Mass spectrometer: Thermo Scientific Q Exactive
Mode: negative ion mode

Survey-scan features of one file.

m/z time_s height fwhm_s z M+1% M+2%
165.050 473 4.0e4 44 - - -
111.031 473 4.0e4 33 - - -
101.061 475 4.5e5 94 - - -
87.045 475 3.7e5 103 - - -
98.025 475 1.7e5 163 - - -
134.036 475 1.5e5 55 - - -
152.883 475 1.5e5 50 - - -
118.030 475 9.9e4 91 - - -
143.071 475 8.6e4 87 - - -
122.061 475 8.3e4 16 - - -
282.984 475 7.6e4 25 - - -
319.055 475 7.3e4 19 - - -
97.965 475 7.1e4 25 - - -
108.045 475 5.3e4 20 - - -
231.062 475 5.3e4 10 - - -
145.040 475 5.1e4 103 - - -
100.022 475 4.6e4 16 - - -
86.025 476 1.3e5 117 - - -
113.024 476 5.3e4 86 - - -
297.014 476 4.1e4 25 - - -
169.833 478 3.4e5 26 - - -
156.001 478 1.3e5 105 - - -
156.018 478 9.5e4 34 - - -
173.829 478 5.9e4 29 - - -
171.832 479 1.4e5 26 - - -
139.984 479 1.1e5 7 - - -
165.019 479 8.1e4 83 - - -
293.028 479 5.5e4 45 - - -
340.943 479 4.9e4 26 - - -
317.058 479 4.9e4 25 - - -
171.139 480 3.0e5 331 - - -
85.999 480 1.4e5 113 - - -
250.048 480 6.5e4 32 - - -
210.842 480 5.6e4 51 - - -
208.845 480 5.1e4 50 - - -
252.045 480 5.1e4 22 - - -
183.069 482 8.1e4 57 - - -
136.991 482 6.2e4 103 - - -
270.798 482 4.6e4 53 - - -
185.022 483 4.4e4 12 - - -
235.072 485 3.7e5 10 1 11 -
310.973 485 5.2e4 38 - - -
245.060 486 1.7e5 10 - - -
268.801 486 7.1e4 61 - - -
250.981 488 2.3e5 51 - - -
266.804 488 4.5e4 55 - - -
411.107 491 3.7e5 7 1 16 31
435.152 491 2.9e5 7 1 22 -
255.089 491 2.7e5 7 1 14 -
375.131 491 2.5e5 7 - - -
193.013 491 2.0e5 10 - - -
114.031 491 1.3e5 9 - - -
227.201 491 1.0e5 124 - - -
219.175 491 9.8e4 91 - - -
252.978 491 9.7e4 42 - - -
195.010 491 6.1e4 9 - - -
438.126 491 5.6e4 7 - - -
229.009 491 5.3e4 90 - - -
97.004 491 5.1e4 9 - - -
311.104 491 5.1e4 19 - - -
196.073 491 4.7e4 113 - - -
214.995 492 4.7e4 10 - - -
359.151 494 7.7e4 10 - - -
79.939 494 7.4e4 12 - - -
245.053 494 5.8e4 52 - - -
115.076 495 2.8e5 239 - - -
143.107 498 3.4e5 335 - - -
112.015 498 6.2e4 83 - - -
106.041 499 3.7e5 84 - - -
218.053 499 4.4e4 24 - - -
176.983 499 4.4e4 16 - - -
95.980 501 8.8e4 81 - - -
281.108 501 8.0e4 18 - - -
187.087 501 5.5e4 9 - - -
199.058 501 4.2e4 31 - - -
235.953 502 2.1e5 68 - - -
163.082 502 1.2e5 28 - - -
286.912 502 6.9e4 51 - - -
244.109 504 1.9e5 9 - - -
176.983 504 4.7e4 45 - - -
140.964 505 5.9e4 19 - - -
183.092 507 4.4e4 15 - - -
177.905 510 5.7e4 74 - - -
174.036 511 1.5e5 23 - - -
196.994 511 1.1e5 79 - - -
155.009 511 4.4e4 26 - - -
134.944 511 4.0e4 66 - - -
176.033 513 5.3e4 20 - - -
226.801 516 5.5e4 58 - - -
232.924 516 4.1e4 58 - - -
134.844 517 4.2e4 60 - - -
88.998 519 2.6e5 9 - - -
130.051 519 7.0e4 13 - - -
172.088 519 5.6e4 9 - - -
235.068 519 4.9e4 13 - - -
190.052 519 4.5e4 13 - - -
89.051 520 2.9e5 10 - - -
187.042 520 1.9e5 13 - - -
198.892 520 5.2e4 50 - - -
186.045 520 5.1e4 14 - - -
259.113 521 1.6e5 14 - - -
224.803 521 1.1e5 66 - - -
313.097 521 9.6e4 12 - - -
171.027 521 7.3e4 25 - - -
103.073 523 2.3e5 12 - - -
176.002 523 1.8e5 16 - - -
132.900 523 1.7e5 93 - - -
135.894 524 3.5e5 91 1 6 34
194.906 524 2.4e5 72 - - -
153.103 526 3.2e5 10 1 8 -
88.998 526 2.4e5 9 - - -
121.944 526 2.2e5 80 - - -
156.998 526 8.3e4 105 - - -
200.061 526 7.6e4 12 - - -
201.057 527 3.5e5 10 1 8 -
185.043 527 2.8e5 12 - - -
236.953 527 1.0e5 58 - - -
71.013 527 7.5e4 114 - - -
229.072 527 7.4e4 9 - - -
207.087 527 5.1e4 9 - - -
215.073 527 4.7e4 9 - - -
89.051 529 2.8e5 14 - - -
336.135 529 1.6e5 12 1 23 -
190.026 529 8.8e4 105 - - -
189.042 529 5.2e4 60 - - -
232.979 529 4.2e4 74 - - -
204.067 529 3.9e4 9 - - -
103.007 532 4.0e5 9 - - -
103.074 532 2.3e5 9 - - -
180.041 532 6.3e4 87 - - -
193.910 532 5.5e4 110 - - -
78.986 533 5.0e4 10 - - -
249.051 534 6.9e4 12 - - -
141.071 536 6.7e4 23 - - -
84.045 536 5.6e4 16 - - -
74.962 536 5.3e4 68 - - -
223.020 536 4.2e4 46 - - -
128.035 537 2.7e5 17 - - -
222.936 539 4.1e4 38 - - -
117.055 540 8.5e4 26 - - -
123.988 540 8.3e4 42 - - -
181.009 540 6.6e4 35 - - -
156.965 540 4.3e4 48 - - -
180.926 540 4.2e4 41 - - -
99.006 542 1.8e5 80 - - -
153.103 542 1.7e5 10 - - -
235.072 542 1.3e5 20 - - -
229.072 542 5.1e4 12 - - -
164.003 545 1.7e5 7 - - -
278.000 545 1.0e5 71 - - -
141.070 545 7.4e4 21 - - -
283.023 545 6.2e4 7 - - -
307.067 545 5.7e4 7 - - -
285.085 546 3.2e5 14 1 16 -
202.991 546 2.2e5 4 1 13 -
225.064 546 2.0e5 13 - - -
88.998 546 1.4e5 13 - - -
221.104 546 7.4e4 110 - - -
140.964 546 6.9e4 10 - - -
211.882 546 4.3e4 60 - - -
151.026 548 2.5e5 24 - - -
288.060 548 1.6e5 13 - - -
72.009 548 1.3e5 7 - - -
346.019 548 5.5e4 10 - - -
130.066 548 4.8e4 10 - - -
277.015 548 4.4e4 15 - - -
186.056 548 4.0e4 11 - - -
142.066 549 2.3e5 13 - - -
429.154 549 2.3e5 11 1 23 -
407.172 549 1.7e5 10 1 22 -
204.079 549 1.6e5 14 - - -
148.040 549 1.6e5 107 - - -
487.112 549 1.4e5 11 - - -
299.070 549 1.2e5 13 - - -
314.905 549 6.3e4 10 - - -
378.955 549 5.5e4 13 - - -
164.031 549 5.1e4 6 - - -
247.990 549 4.5e4 23 - - -
371.104 549 4.3e4 10 - - -
128.045 549 3.9e4 101 - - -
368.161 550 4.2e5 10 1 18 -
109.040 550 3.2e5 60 - - -
200.048 550 3.0e5 6 - - -
239.059 550 2.2e5 11 - - -
312.908 550 1.4e5 13 - - -
158.939 550 9.8e4 32 - - -
320.997 550 8.8e4 14 - - -
159.092 550 8.2e4 13 - - -
117.928 550 8.0e4 57 - - -
198.954 550 5.9e4 24 - - -
332.915 550 5.6e4 8 - - -
157.024 550 5.6e4 125 - - -
258.921 550 5.4e4 17 - - -
195.906 550 4.3e4 61 - - -
178.051 550 4.0e4 13 - - -
327.086 550 3.9e4 18 - - -
119.050 552 3.7e5 7 - - -
390.143 552 3.6e5 11 1 25 -
232.069 552 2.8e5 78 - - -
89.051 552 1.9e5 14 - - -
318.999 552 1.6e5 11 - - -
115.920 552 1.5e5 13 - - -
202.045 552 1.1e5 14 - - -
158.061 552 1.0e5 34 - - -
145.050 552 7.5e4 124 - - -
241.056 552 7.1e4 10 - - -
163.063 552 5.8e4 7 - - -
284.267 552 5.2e4 101 - - -
148.970 552 5.1e4 21 - - -
427.118 552 5.0e4 18 - - -
220.146 552 5.0e4 17 - - -
171.066 552 4.0e4 111 - - -
188.905 552 4.0e4 68 - - -
200.048 553 4.0e5 10 - - -
204.064 553 3.4e5 21 - - -
118.066 553 2.9e5 20 1 10 -
340.033 553 2.4e5 20 - - -
302.106 553 2.3e5 15 - - -
121.944 553 2.0e5 6 - - -
445.091 553 1.8e5 11 1 30 33
356.171 553 1.5e5 20 1 23 -
236.105 553 1.4e5 20 - - -
330.918 553 1.4e5 14 - - -
171.102 553 1.1e5 197 - - -
334.152 553 1.1e5 13 - - -
448.102 553 1.1e5 10 - - -
169.087 553 8.4e4 58 - - -
262.048 553 8.4e4 22 - - -
212.834 553 8.2e4 15 - - -
538.192 553 7.0e4 8 - - -
577.203 553 6.9e4 7 - - -
122.025 553 6.9e4 98 - - -
348.139 553 6.5e4 14 - - -
131.071 553 6.2e4 51 - - -
398.123 553 6.1e4 14 - - -
425.123 553 6.0e4 13 - - -
221.800 553 5.7e4 7 - - -
376.958 553 5.5e4 14 - - -
328.078 553 5.3e4 30 - - -
433.135 553 5.0e4 10 - - -
99.009 553 4.8e4 114 - - -
196.025 553 4.7e4 13 - - -
449.083 553 4.4e4 11 - - -
123.946 553 4.3e4 27 - - -
183.102 553 4.0e4 31 - - -
205.049 554 4.5e5 13 - - -
249.049 554 1.8e5 20 - - -
248.054 554 1.7e5 15 - - -
322.061 554 1.6e5 24 1 20 -
409.091 554 9.2e4 13 - - -
342.029 554 9.0e4 20 - - -
168.041 554 7.5e4 24 - - -
367.106 554 7.2e4 8 - - -
338.037 554 6.4e4 13 - - -
162.019 554 6.0e4 114 - - -
153.868 554 5.5e4 11 - - -
80.917 554 5.4e4 15 - - -
157.077 554 4.9e4 17 - - -
185.118 554 4.7e4 69 - - -
263.997 554 4.4e4 7 - - -
450.085 554 4.3e4 13 - - -
78.919 554 4.3e4 40 - - -
99.926 556 8.1e4 55 - - -
391.125 556 7.1e4 17 - - -
284.096 556 5.7e4 11 - - -
146.988 557 9.7e4 18 - - -
262.022 557 8.3e4 17 - - -
122.024 557 7.7e4 13 - - -
158.126 557 7.0e4 117 - - -
192.030 557 5.6e4 18 - - -
279.988 557 5.3e4 13 - - -
223.798 557 4.9e4 11 - - -
124.905 557 4.2e4 30 - - -
157.050 557 4.2e4 112 - - -
135.971 559 2.5e5 112 - - -
216.051 559 1.5e5 11 - - -
385.108 559 5.1e4 11 - - -
411.141 559 4.4e4 18 - - -
146.061 560 1.6e5 27 - - -
209.949 560 9.7e4 10 - - -
218.006 560 8.2e4 47 - - -
216.087 560 8.0e4 13 - - -
286.067 560 7.9e4 31 - - -
210.040 560 6.9e4 10 - - -
156.005 560 5.5e4 21 - - -
165.040 560 4.0e4 7 - - -
105.979 561 4.9e4 18 - - -
378.214 561 4.8e4 13 - - -
186.103 563 3.5e5 115 1 11 -
207.077 563 1.6e5 23 - - -
112.985 563 1.6e5 114 - - -
306.083 563 8.1e4 27 - - -
137.024 563 6.8e4 131 - - -
91.031 563 6.6e4 17 - - -
200.173 563 4.4e4 24 - - -
124.984 564 2.8e5 16 - - -
267.094 564 2.5e5 10 - - -
144.045 564 1.7e5 56 - - -
190.051 564 1.2e5 27 - - -
204.099 564 8.4e4 10 - - -
140.963 564 8.2e4 28 - - -
248.973 564 6.8e4 117 - - -
280.050 564 6.5e4 21 - - -
344.025 564 4.6e4 29 - - -
304.033 564 4.3e4 13 - - -
318.028 566 2.7e5 10 - - -
201.124 566 1.5e5 10 - - -
405.164 566 1.3e5 9 - - -
364.124 566 1.2e5 18 - - -
334.020 566 1.2e5 11 - - -
240.085 566 1.1e5 11 - - -
444.203 566 7.9e4 7 - - -
240.075 566 5.7e4 11 - - -
96.009 566 5.0e4 121 - - -
144.111 566 4.4e4 24 - - -
445.199 567 2.7e5 8 1 22 -
459.196 567 1.4e5 7 - - -
346.015 567 9.0e4 21 - - -
385.072 567 7.3e4 14 - - -
336.017 567 6.6e4 20 - - -
282.096 567 6.1e4 14 - - -
437.506 567 5.7e4 7 - - -
517.154 567 5.2e4 7 - - -
400.054 567 4.4e4 10 - - -
300.106 569 3.2e5 11 1 11 -
155.027 569 1.4e5 150 - - -
298.044 569 9.9e4 11 - - -
127.001 569 8.6e4 27 - - -
254.209 569 5.4e4 10 - - -
361.039 569 5.3e4 10 - - -
99.045 569 4.0e4 29 - - -
307.112 570 7.3e4 16 - - -
140.964 570 6.4e4 14 - - -
88.998 570 4.8e4 17 - - -
238.039 570 4.5e4 25 - - -
181.073 571 3.5e5 11 - - -
109.040 571 3.0e5 10 - - -
72.009 571 7.5e4 6 - - -
127.040 571 4.3e4 115 - - -
143.991 571 4.1e4 8 - - -
143.021 573 6.3e4 78 - - -
181.009 574 6.1e4 20 - - -
122.024 574 5.4e4 8 - - -
101.061 576 4.2e5 72 - - -
260.083 576 1.7e5 36 - - -
130.107 576 1.4e5 15 - - -
256.236 576 1.1e5 136 - - -
302.099 576 7.8e4 4 - - -
235.061 576 6.1e4 31 - - -
108.045 576 4.6e4 11 - - -
242.078 577 3.4e5 11 - - -
130.059 577 9.9e4 6 - - -
242.151 577 9.6e4 10 - - -
512.285 577 7.4e4 12 - - -
175.001 577 7.3e4 7 - - -
132.045 577 7.0e4 27 - - -
130.957 577 6.5e4 11 - - -
317.148 578 2.7e5 10 1 22 -
130.109 578 2.6e5 8 - - -
130.065 578 2.5e5 6 - - -
130.069 578 2.3e5 7 - - -
233.064 578 1.8e5 21 - - -
157.087 578 1.1e5 280 - - -
382.117 578 8.6e4 11 - - -
213.186 578 7.7e4 20 - - -
278.055 578 6.7e4 6 - - -
216.087 578 6.5e4 10 - - -
352.212 578 6.1e4 11 - - -
411.107 578 5.9e4 8 - - -
393.086 578 5.9e4 8 - - -
171.831 578 5.0e4 14 - - -
243.103 578 4.9e4 6 - - -
219.101 580 3.8e5 11 - - -
371.179 580 1.8e5 7 - - -
321.080 580 1.7e5 24 - - -
95.980 580 1.1e5 24 - - -
388.183 580 1.1e5 23 - - -
85.029 580 1.0e5 150 - - -
226.801 580 9.8e4 14 - - -
227.074 580 7.7e4 19 - - -
280.950 580 5.4e4 14 - - -
306.049 581 3.6e5 15 1 9 55
409.147 581 2.6e5 10 - - -
250.111 581 2.4e5 12 - - -
190.042 581 2.1e5 11 - - -
244.099 581 2.0e5 11 - - -
167.836 581 2.0e5 14 - - -
224.803 581 1.5e5 18 - - -
166.983 581 1.5e5 57 - - -
194.045 581 1.5e5 17 - - -
295.166 581 1.4e5 11 - - -
252.083 581 1.4e5 19 - - -
379.118 581 1.2e5 12 - - -
323.156 581 1.1e5 14 - - -
122.024 581 9.9e4 7 - - -
121.014 581 9.2e4 57 - - -
281.248 581 8.2e4 12 - - -
136.040 581 7.4e4 64 - - -
115.040 583 4.6e5 12 - - -
377.122 583 3.2e5 12 - - -
